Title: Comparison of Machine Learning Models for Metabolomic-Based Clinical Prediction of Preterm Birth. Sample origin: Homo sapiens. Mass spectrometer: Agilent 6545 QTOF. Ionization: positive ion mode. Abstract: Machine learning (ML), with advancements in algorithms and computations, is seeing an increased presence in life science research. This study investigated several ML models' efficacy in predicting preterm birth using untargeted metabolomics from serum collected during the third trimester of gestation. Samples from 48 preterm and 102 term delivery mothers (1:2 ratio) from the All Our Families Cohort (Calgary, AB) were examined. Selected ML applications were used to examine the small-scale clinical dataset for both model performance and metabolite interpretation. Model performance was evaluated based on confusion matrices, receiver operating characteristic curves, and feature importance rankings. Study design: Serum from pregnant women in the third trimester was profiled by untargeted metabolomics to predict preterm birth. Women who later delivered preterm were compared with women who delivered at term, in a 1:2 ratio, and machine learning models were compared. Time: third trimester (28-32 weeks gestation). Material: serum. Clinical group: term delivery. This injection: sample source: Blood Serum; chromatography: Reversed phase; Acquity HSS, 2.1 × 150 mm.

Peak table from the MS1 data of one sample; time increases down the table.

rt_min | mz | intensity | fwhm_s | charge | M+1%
3.01 | 101.007 | 1.4e3 | 4 | - | -
3.01 | 146.117 | 1.2e3 | 4 | - | -
3.01 | 249.063 | 1.1e3 | 4 | - | -
3.02 | 147.030 | 2.0e3 | 98 | - | -
3.02 | 121.520 | 1.8e3 | 3 | - | -
3.02 | 203.088 | 1.1e3 | 5 | - | -
3.03 | 180.063 | 2.7e3 | 14 | - | -
3.03 | 173.079 | 1.6e3 | 6 | - | -
3.04 | 226.104 | 6.0e3 | 4 | 1 | 12
3.04 | 192.062 | 1.9e3 | 5 | - | -
3.04 | 167.067 | 1.5e3 | 6 | - | -
3.05 | 168.064 | 3.4e3 | 6 | - | -
3.05 | 254.135 | 1.4e3 | 4 | - | -
3.05 | 257.148 | 1.3e3 | 4 | - | -
3.06 | 238.107 | 3.9e3 | 4 | - | -
3.06 | 253.066 | 2.6e3 | 4 | - | -
3.06 | 334.111 | 1.6e3 | 3 | - | -
3.07 | 171.099 | 5.8e3 | 4 | 1 | 7
3.07 | 387.087 | 3.8e3 | 3 | 1 | 17
3.07 | 268.115 | 2.7e3 | 5 | - | -
3.07 | 170.118 | 2.4e3 | 4 | - | -
3.07 | 207.023 | 2.3e3 | 6 | - | -
3.07 | 223.055 | 1.6e3 | 3 | - | -
3.07 | 170.081 | 1.5e3 | 10 | - | -
3.07 | 131.028 | 1.2e3 | 3 | - | -
3.07 | 212.092 | 1.1e3 | 12 | - | -
3.07 | 110.013 | 6.6e3 | 4 | - | -
3.07 | 288.030 | 5.4e3 | 3 | 1 | 9
3.07 | 203.053 | 4.2e3 | 3 | - | -
3.07 | 257.098 | 4.1e3 | 5 | - | -
3.07 | 90.976 | 3.7e3 | 4 | - | -
3.07 | 265.023 | 3.4e3 | 4 | - | -
3.07 | 405.099 | 2.6e3 | 3 | 1 | 17
3.07 | 138.513 | 2.1e3 | 4 | - | -
3.07 | 163.034 | 2.0e3 | 4 | - | -
3.07 | 193.045 | 2.0e3 | 4 | - | -
3.07 | 383.116 | 1.2e3 | 3 | 1 | 36
3.07 | 190.047 | 1.1e3 | 4 | - | -
3.07 | 293.022 | 1.0e3 | 3 | - | -
3.07 | 427.081 | 9.3e2 | 3 | - | -
3.08 | 339.027 | 6.4e3 | 3 | 1 | 9
3.08 | 261.012 | 4.8e3 | 3 | 1 | 11
3.08 | 279.130 | 3.6e3 | 5 | 1 | 13
3.08 | 200.045 | 3.6e3 | 3 | 2 | 19
3.08 | 176.073 | 3.4e3 | 5 | - | -
3.08 | 343.097 | 2.9e3 | 3 | 1 | 18
3.08 | 387.123 | 2.8e3 | 2 | 1 | 14
3.08 | 156.037 | 2.6e3 | 4 | 2 | 16
3.08 | 159.026 | 1.6e3 | 4 | 2 | 22
3.08 | 410.103 | 1.4e3 | 2 | - | -
3.08 | 138.066 | 1.4e3 | 4 | - | -
3.08 | 293.146 | 1.4e3 | 4 | - | -
3.08 | 373.108 | 1.3e3 | 3 | - | -
3.08 | 230.039 | 1.2e3 | 3 | - | -
3.08 | 227.052 | 1.1e3 | 4 | - | -
3.08 | 441.075 | 1.1e3 | 3 | - | -
3.08 | 280.995 | 9.5e2 | 4 | - | -
3.08 | 80.947 | 9.2e2 | 3 | - | -
3.08 | 220.558 | 8.7e2 | 3 | - | -
3.09 | 107.966 | 2.4e3 | 3 | - | -
3.09 | 337.172 | 1.9e3 | 6 | 1 | 18
3.09 | 207.060 | 1.1e3 | 3 | - | -
3.09 | 169.097 | 3.1e3 | 4 | - | -
3.09 | 184.094 | 1.2e3 | 6 | - | -
3.10 | 229.069 | 3.1e3 | 7 | - | -
3.10 | 239.088 | 1.7e3 | 5 | - | -
3.10 | 235.079 | 1.3e3 | 5 | - | -
3.10 | 142.086 | 1.0e3 | 6 | - | -
3.10 | 303.139 | 9.2e2 | 4 | - | -
3.11 | 357.076 | 1.8e3 | 4 | 1 | 18
3.11 | 261.121 | 3.4e3 | 15 | - | -
3.11 | 144.102 | 1.3e3 | 6 | - | -
3.12 | 201.109 | 1.9e3 | 4 | - | -
3.12 | 172.133 | 1.1e3 | 4 | - | -
3.13 | 251.054 | 9.9e2 | 3 | - | -
3.14 | 319.162 | 3.3e3 | 16 | - | -
3.14 | 224.089 | 1.5e3 | 9 | - | -
3.14 | 280.079 | 9.0e2 | 4 | - | -
3.15 | 219.053 | 4.6e3 | 5 | 1 | 10
3.15 | 107.541 | 1.2e3 | 4 | - | -
3.15 | 225.119 | 1.9e3 | 3 | - | -
3.16 | 87.028 | 1.2e3 | 6 | - | -
3.17 | 329.203 | 4.4e3 | 3 | 1 | 14
3.17 | 257.081 | 9.4e2 | 4 | - | -
3.17 | 126.555 | 2.2e3 | 4 | - | -
3.17 | 128.107 | 2.0e3 | 4 | - | -
3.17 | 58.065 | 1.0e3 | 4 | - | -
3.18 | 173.128 | 4.2e3 | 4 | 1 | 10
3.18 | 183.064 | 3.8e3 | 7 | - | -
3.18 | 106.041 | 1.5e3 | 4 | - | -
3.18 | 272.134 | 9.0e2 | 4 | - | -
3.19 | 287.109 | 1.6e3 | 5 | 1 | 20
3.19 | 155.070 | 1.2e3 | 3 | - | -
3.19 | 168.100 | 1.2e3 | 7 | - | -
3.19 | 146.117 | 1.5e3 | 4 | - | -
3.19 | 277.123 | 1.2e3 | 13 | - | -
3.20 | 126.055 | 1.0e3 | 3 | - | -
3.20 | 126.091 | 1.1e3 | 4 | - | -
3.21 | 231.083 | 2.9e3 | 6 | 1 | 11
3.21 | 247.115 | 2.3e3 | 7 | - | -
3.21 | 267.142 | 2.0e3 | 4 | - | -
3.22 | 208.094 | 2.0e3 | 13 | - | -
3.24 | 143.070 | 2.7e3 | 4 | - | -
3.24 | 214.143 | 1.8e3 | 3 | - | -
3.24 | 210.133 | 9.7e2 | 4 | - | -
3.25 | 102.033 | 1.1e3 | 4 | - | -
3.26 | 283.164 | 1.7e3 | 11 | - | -
3.26 | 249.064 | 1.5e3 | 3 | - | -
3.26 | 103.075 | 1.2e3 | 3 | - | -
3.26 | 276.143 | 4.6e3 | 4 | 1 | 16
3.26 | 201.073 | 3.2e3 | 7 | 1 | 9
3.26 | 221.090 | 2.9e3 | 6 | - | -
3.26 | 182.138 | 2.0e3 | 3 | - | -
3.26 | 164.068 | 1.1e3 | 8 | - | -
3.26 | 196.095 | 1.1e3 | 5 | - | -
3.26 | 244.128 | 9.2e2 | 4 | - | -
3.27 | 404.214 | 4.1e3 | 3 | 1 | 20
3.27 | 175.034 | 3.0e3 | 5 | 1 | 9
3.27 | 260.110 | 2.8e3 | 3 | - | -
3.27 | 169.017 | 1.8e3 | 4 | - | -
3.27 | 491.655 | 1.4e3 | 4 | 2 | 59
3.27 | 153.052 | 1.2e3 | 5 | - | -
3.27 | 199.067 | 4.7e3 | 4 | 1 | 6
3.27 | 169.060 | 2.8e3 | 3 | - | -
3.28 | 189.075 | 1.5e3 | 4 | - | -
3.29 | 238.105 | 1.2e3 | 5 | - | -
3.29 | 222.111 | 1.1e3 | 9 | - | -
3.30 | 258.169 | 2.4e3 | 3 | 1 | 13
3.30 | 250.105 | 1.1e3 | 4 | - | -
3.30 | 273.130 | 1.0e3 | 8 | - | -
3.31 | 211.093 | 5.1e3 | 18 | - | -
3.31 | 207.073 | 3.9e3 | 3 | - | -
3.31 | 213.073 | 5.2e3 | 5 | 1 | 9
3.31 | 209.078 | 4.9e3 | 5 | 1 | 11
3.31 | 191.092 | 4.3e3 | 4 | 1 | 15
3.31 | 256.115 | 9.7e2 | 5 | - | -
3.32 | 272.134 | 1.5e3 | 3 | - | -
3.33 | 199.060 | 2.0e3 | 3 | - | -
3.33 | 582.297 | 1.3e3 | 4 | 1 | 31
3.34 | 542.293 | 3.9e3 | 3 | 1 | 26
3.34 | 228.123 | 1.2e3 | 2 | - | -
3.35 | 173.018 | 2.6e3 | 4 | - | -
3.35 | 127.075 | 6.2e3 | 3 | 1 | 8
3.35 | 323.156 | 3.5e3 | 4 | 1 | 16
3.35 | 247.048 | 3.2e3 | 4 | - | -
3.35 | 167.997 | 1.7e3 | 3 | - | -
3.35 | 169.047 | 1.1e3 | 4 | - | -
3.35 | 103.528 | 9.6e2 | 3 | - | -
3.36 | 367.148 | 6.8e3 | 6 | 1 | 17
3.36 | 229.104 | 5.5e3 | 5 | 1 | 11
3.36 | 183.101 | 2.1e3 | 4 | - | -
3.36 | 254.138 | 2.1e3 | 9 | - | -
3.36 | 191.029 | 1.5e3 | 3 | - | -
3.36 | 145.086 | 1.5e3 | 3 | - | -
3.36 | 277.117 | 1.2e3 | 7 | - | -
3.36 | 485.356 | 1.1e3 | 3 | 1 | 36
3.36 | 351.151 | 1.0e3 | 7 | - | -
3.36 | 378.198 | 9.6e2 | 3 | - | -
3.36 | 167.067 | 9.0e2 | 4 | - | -
3.36 | 243.182 | 3.9e3 | 3 | 2 | 28
3.36 | 109.064 | 1.0e3 | 5 | - | -
3.36 | 211.143 | 9.2e2 | 4 | - | -
3.37 | 241.068 | 3.0e3 | 4 | 1 | 28
3.37 | 432.209 | 2.4e3 | 5 | 1 | 21
3.37 | 367.182 | 2.1e3 | 8 | 1 | 18
3.37 | 202.107 | 1.8e3 | 3 | - | -
3.37 | 210.133 | 1.0e3 | 3 | - | -
3.37 | 184.097 | 2.8e3 | 3 | - | -
3.37 | 334.172 | 1.9e3 | 3 | - | -
3.37 | 170.081 | 1.1e3 | 3 | - | -
3.38 | 163.034 | 1.9e3 | 3 | - | -
3.38 | 395.177 | 1.3e3 | 4 | - | -
3.38 | 189.123 | 1.3e3 | 3 | - | -
3.38 | 120.080 | 2.5e3 | 4 | - | -
3.38 | 321.142 | 1.6e3 | 2 | - | -
3.39 | 260.149 | 2.3e3 | 6 | - | -
3.39 | 194.079 | 1.3e3 | 5 | - | -
3.39 | 249.156 | 1.2e3 | 4 | - | -
3.39 | 227.088 | 5.5e3 | 4 | 1 | 10
3.39 | 299.159 | 1.1e3 | 3 | - | -
3.41 | 293.146 | 5.1e3 | 5 | - | -
3.41 | 139.051 | 3.2e3 | 3 | - | -
3.41 | 323.100 | 3.0e3 | 3 | 1 | 15
3.41 | 223.143 | 2.0e3 | 4 | - | -
3.41 | 233.089 | 1.5e3 | 4 | - | -
3.41 | 208.094 | 2.4e3 | 4 | - | -
3.42 | 73.064 | 2.3e3 | 3 | - | -
3.42 | 219.053 | 2.1e3 | 4 | - | -
3.42 | 87.028 | 1.3e3 | 3 | - | -
3.42 | 569.290 | 1.3e3 | 4 | 1 | 29
3.42 | 166.084 | 4.5e3 | 5 | - | -
3.42 | 89.059 | 2.1e3 | 3 | - | -
3.43 | 167.002 | 2.8e3 | 3 | - | -
3.43 | 111.044 | 2.6e3 | 4 | - | -
3.43 | 307.161 | 9.3e2 | 4 | - | -
3.44 | 117.102 | 3.6e3 | 3 | - | -
3.44 | 373.191 | 9.9e2 | 17 | - | -
3.44 | 391.201 | 9.7e2 | 5 | - | -
3.44 | 151.038 | 9.6e2 | 4 | - | -
3.44 | 199.094 | 6.6e3 | 9 | - | -
3.44 | 478.250 | 2.3e3 | 6 | 1 | 25
3.44 | 267.132 | 2.3e3 | 5 | - | -
3.44 | 323.156 | 1.5e3 | 4 | - | -
3.44 | 221.169 | 1.2e3 | 3 | - | -
3.44 | 543.291 | 9.0e2 | 7 | - | -
3.45 | 249.060 | 4.0e3 | 4 | 1 | 14
3.45 | 200.128 | 3.6e3 | 4 | 1 | 12
3.45 | 152.081 | 1.6e3 | 4 | - | -
3.45 | 436.230 | 1.3e3 | 5 | - | -
3.45 | 241.154 | 1.1e3 | 5 | - | -
3.46 | 409.186 | 5.3e3 | 2 | 1 | 20
3.46 | 117.057 | 3.2e3 | 3 | - | -
3.46 | 115.054 | 2.1e3 | 4 | 1 | 12
3.46 | 195.063 | 1.2e3 | 4 | - | -
3.46 | 122.025 | 1.0e3 | 4 | - | -
3.46 | 130.065 | 4.3e3 | 4 | 1 | 12
3.46 | 143.072 | 4.2e3 | 4 | - | -
3.46 | 394.232 | 4.1e3 | 9 | 1 | 20
3.46 | 257.099 | 2.6e3 | 19 | 1 | 14
3.46 | 142.065 | 2.6e3 | 4 | - | -
3.46 | 160.076 | 2.0e3 | 4 | - | -
3.46 | 91.054 | 1.8e3 | 4 | - | -
3.46 | 289.048 | 1.7e3 | 4 | - | -
3.46 | 379.182 | 9.0e2 | 3 | - | -
3.46 | 447.132 | 8.9e2 | 3 | - | -
3.47 | 390.198 | 5.4e3 | 5 | - | -
3.47 | 302.146 | 2.3e3 | 3 | - | -
3.47 | 297.091 | 2.0e3 | 4 | - | -
3.47 | 203.053 | 4.4e3 | 5 | 1 | 9
3.47 | 212.090 | 9.6e2 | 9 | - | -
3.48 | 431.225 | 4.1e3 | 3 | - | -
3.48 | 432.221 | 1.1e3 | 1 | - | -
3.48 | 349.144 | 1.0e3 | 4 | - | -
3.48 | 271.114 | 2.6e3 | 10 | 1 | 14
3.48 | 301.125 | 2.1e3 | 4 | - | -
3.48 | 238.107 | 1.6e3 | 9 | - | -
3.48 | 515.281 | 1.3e3 | 3 | - | -
3.48 | 237.109 | 8.8e2 | 4 | - | -
3.49 | 178.133 | 6.0e3 | 5 | 1 | 9
3.49 | 208.099 | 1.0e3 | 4 | - | -
3.49 | 206.078 | 8.8e2 | 5 | - | -
3.50 | 136.073 | 2.6e3 | 4 | - | -
3.50 | 299.112 | 9.4e2 | 4 | - | -
3.51 | 289.124 | 4.2e3 | 4 | 1 | 12
3.51 | 464.235 | 1.4e3 | 4 | - | -
3.51 | 372.188 | 4.6e3 | 17 | - | -
3.51 | 237.159 | 3.6e3 | 3 | 1 | 13
3.51 | 269.099 | 2.6e3 | 5 | - | -
3.51 | 172.052 | 2.0e3 | 3 | - | -
3.52 | 281.112 | 2.9e3 | 4 | 1 | 17
3.52 | 197.128 | 2.4e3 | 5 | 1 | 13
3.52 | 209.137 | 1.6e3 | 3 | - | -
3.52 | 240.122 | 3.3e3 | 3 | - | -
3.52 | 189.123 | 2.7e3 | 3 | 1 | 13
3.52 | 262.104 | 1.1e3 | 4 | - | -
3.52 | 258.109 | 1.0e3 | 4 | - | -
3.52 | 199.156 | 1.0e3 | 3 | - | -
3.53 | 217.098 | 6.7e3 | 3 | 1 | 13
3.53 | 233.063 | 5.9e3 | 3 | 1 | 7
3.53 | 213.073 | 2.1e3 | 4 | - | -
3.53 | 178.084 | 1.8e3 | 13 | - | -
3.53 | 144.174 | 4.7e3 | 4 | 1 | 13
3.53 | 445.240 | 4.1e3 | 4 | 1 | 21
3.53 | 153.091 | 1.1e3 | 5 | - | -
3.53 | 115.075 | 1.1e3 | 4 | - | -
3.53 | 177.050 | 1.0e3 | 6 | - | -
3.53 | 602.313 | 9.8e2 | 4 | 1 | 36
3.54 | 257.045 | 2.3e3 | 4 | - | -
3.54 | 102.091 | 1.1e3 | 3 | - | -
3.54 | 128.070 | 8.8e2 | 6 | - | -
3.55 | 506.245 | 4.0e3 | 4 | 1 | 20
3.56 | 337.172 | 1.8e3 | 4 | 1 | 17
3.56 | 410.226 | 1.2e3 | 6 | - | -
3.56 | 432.209 | 3.2e3 | 5 | 1 | 27
3.56 | 404.214 | 2.7e3 | 7 | 1 | 20
3.57 | 210.043 | 1.9e3 | 4 | - | -
3.57 | 193.045 | 1.1e3 | 4 | - | -
3.57 | 97.991 | 1.0e3 | 4 | - | -
3.57 | 305.096 | 6.4e3 | 2 | 1 | 14
3.57 | 151.032 | 6.4e3 | 4 | 1 | 9
3.57 | 327.078 | 5.3e3 | 2 | 1 | 9
3.57 | 105.525 | 5.1e3 | 4 | - | -
3.57 | 113.060 | 5.1e3 | 4 | 1 | 7
3.57 | 153.052 | 5.1e3 | 3 | 1 | 6
3.57 | 126.091 | 4.4e3 | 3 | - | -
3.57 | 263.136 | 4.0e3 | 3 | - | -
3.57 | 319.161 | 3.8e3 | 9 | - | -
3.57 | 150.043 | 3.7e3 | 3 | - | -
3.57 | 103.590 | 2.7e3 | 3 | - | -
3.57 | 226.015 | 1.9e3 | 4 | - | -
3.57 | 131.036 | 1.9e3 | 4 | - | -
3.57 | 56.049 | 1.9e3 | 3 | - | -
3.57 | 96.520 | 1.8e3 | 4 | - | -
3.57 | 261.064 | 1.6e3 | 4 | - | -
3.57 | 299.079 | 1.6e3 | 2 | - | -
3.57 | 617.313 | 1.5e3 | 12 | - | -
3.57 | 215.023 | 1.0e3 | 4 | - | -
3.57 | 187.095 | 8.8e2 | 6 | - | -
3.57 | 195.149 | 8.8e2 | 3 | - | -
3.58 | 545.292 | 3.3e3 | 6 | - | -
3.58 | 448.240 | 2.0e3 | 5 | 1 | 25
3.58 | 240.158 | 1.1e3 | 4 | - | -
3.58 | 291.136 | 9.8e2 | 6 | - | -
3.58 | 148.112 | 3.2e3 | 3 | 1 | 11
3.58 | 165.138 | 2.5e3 | 3 | - | -
3.58 | 543.286 | 2.4e3 | 3 | 1 | 23
3.59 | 298.125 | 1.2e3 | 4 | - | -
3.59 | 245.099 | 5.9e3 | 7 | 1 | 10
3.59 | 158.117 | 3.5e3 | 3 | 1 | 10
3.59 | 345.150 | 2.9e3 | 6 | 1 | 15
3.59 | 200.128 | 1.9e3 | 3 | - | -
3.59 | 418.225 | 1.9e3 | 12 | - | -
3.59 | 180.063 | 1.4e3 | 4 | - | -
3.59 | 222.080 | 9.9e2 | 7 | - | -
3.60 | 259.114 | 1.4e3 | 12 | - | -
3.60 | 132.102 | 1.1e3 | 5 | - | -
3.60 | 154.084 | 1.0e3 | 3 | - | -
3.60 | 211.057 | 8.9e2 | 5 | - | -
3.60 | 180.099 | 1.7e3 | 5 | - | -
3.61 | 225.073 | 3.2e3 | 4 | - | -
3.61 | 159.065 | 2.1e3 | 3 | - | -
3.61 | 239.088 | 2.0e3 | 6 | - | -
3.61 | 235.063 | 1.7e3 | 6 | - | -
3.61 | 168.100 | 1.2e3 | 4 | - | -
3.61 | 275.136 | 1.1e3 | 13 | - | -
3.62 | 303.140 | 2.2e3 | 4 | - | -
3.62 | 263.080 | 1.5e3 | 4 | - | -
3.62 | 242.138 | 1.2e3 | 3 | - | -
3.62 | 208.094 | 1.4e3 | 4 | - | -
3.62 | 194.079 | 9.4e2 | 4 | - | -
3.63 | 189.123 | 3.9e3 | 3 | 1 | 9
3.63 | 244.154 | 1.2e3 | 3 | - | -
3.65 | 76.523 | 1.3e3 | 4 | - | -
3.65 | 185.104 | 1.1e3 | 5 | - | -
3.66 | 171.099 | 1.2e3 | 4 | - | -
3.66 | 125.535 | 1.1e3 | 4 | - | -
3.66 | 153.578 | 9.1e2 | 3 | - | -
3.67 | 198.044 | 6.3e3 | 3 | - | -
3.67 | 117.549 | 2.3e3 | 4 | - | -
3.67 | 96.080 | 1.9e3 | 3 | - | -
3.67 | 133.064 | 1.2e3 | 3 | - | -
3.67 | 102.091 | 6.2e3 | 4 | - | -
3.67 | 379.192 | 3.6e3 | 3 | 1 | 15
3.67 | 413.214 | 2.2e3 | 6 | 1 | 26
3.68 | 300.133 | 2.8e3 | 9 | - | -
3.68 | 158.096 | 1.6e3 | 6 | - | -
3.68 | 219.083 | 1.4e3 | 4 | - | -
3.68 | 234.109 | 1.4e3 | 3 | - | -
3.68 | 239.136 | 1.1e3 | 3 | - | -
3.69 | 344.156 | 1.3e3 | 3 | - | -
3.69 | 267.127 | 9.2e2 | 12 | - | -
3.70 | 255.170 | 4.1e3 | 3 | 1 | 14
3.70 | 184.097 | 1.8e3 | 4 | - | -
3.71 | 283.174 | 6.5e3 | 3 | 1 | 12
3.71 | 213.110 | 4.2e3 | 6 | 1 | 11
3.71 | 161.065 | 2.6e3 | 3 | 2 | 16
3.71 | 177.051 | 1.1e3 | 6 | - | -
3.71 | 367.126 | 1.1e3 | 3 | - | -
3.72 | 238.105 | 9.4e2 | 8 | - | -
3.72 | 209.137 | 3.8e3 | 3 | 1 | 12
3.72 | 81.017 | 2.4e3 | 3 | - | -
3.72 | 131.049 | 2.1e3 | 3 | - | -
3.72 | 226.164 | 1.2e3 | 3 | - | -
3.72 | 102.032 | 1.2e3 | 3 | - | -
3.73 | 207.062 | 2.9e3 | 5 | - | -
3.73 | 122.046 | 2.5e3 | 4 | - | -
3.73 | 130.030 | 1.2e3 | 3 | - | -
3.73 | 271.114 | 3.3e3 | 11 | - | -
3.73 | 225.043 | 3.3e3 | 4 | 1 | 11
3.73 | 163.073 | 2.4e3 | 4 | - | -
3.73 | 110.536 | 1.3e3 | 3 | - | -
3.73 | 142.054 | 1.1e3 | 2 | - | -
3.74 | 169.086 | 3.6e3 | 4 | 1 | 13
3.74 | 249.070 | 2.3e3 | 6 | - | -
3.74 | 187.096 | 1.9e3 | 7 | - | -
3.74 | 133.538 | 1.7e3 | 7 | - | -
3.74 | 200.089 | 1.4e3 | 3 | - | -
3.74 | 243.054 | 1.2e3 | 6 | - | -
3.74 | 273.130 | 1.1e3 | 4 | - | -
3.75 | 193.094 | 6.5e3 | 4 | 1 | 9
3.75 | 653.361 | 3.2e3 | 4 | - | -
3.75 | 151.075 | 1.9e3 | 5 | - | -
3.75 | 252.133 | 1.3e3 | 3 | - | -
3.76 | 249.156 | 5.6e3 | 3 | - | -
3.76 | 129.102 | 9.6e2 | 5 | - | -
3.76 | 167.106 | 1.1e3 | 9 | - | -
3.76 | 352.222 | 1.1e3 | 3 | - | -
3.76 | 264.122 | 1.1e3 | 3 | - | -
3.76 | 269.136 | 9.7e2 | 7 | - | -
3.77 | 245.099 | 6.0e3 | 4 | - | -
3.77 | 330.177 | 2.0e3 | 3 | - | -
3.78 | 180.099 | 5.0e3 | 4 | - | -
3.78 | 239.138 | 2.5e3 | 4 | 1 | 20
3.78 | 233.126 | 5.4e3 | 3 | 1 | 12
3.78 | 155.106 | 4.1e3 | 3 | - | -
3.78 | 314.180 | 1.5e3 | 3 | - | -
3.79 | 185.078 | 5.8e3 | 3 | 1 | 8
3.79 | 257.044 | 1.3e3 | 4 | - | -
3.79 | 343.030 | 1.1e3 | 3 | - | -
3.79 | 190.084 | 2.6e3 | 3 | - | -
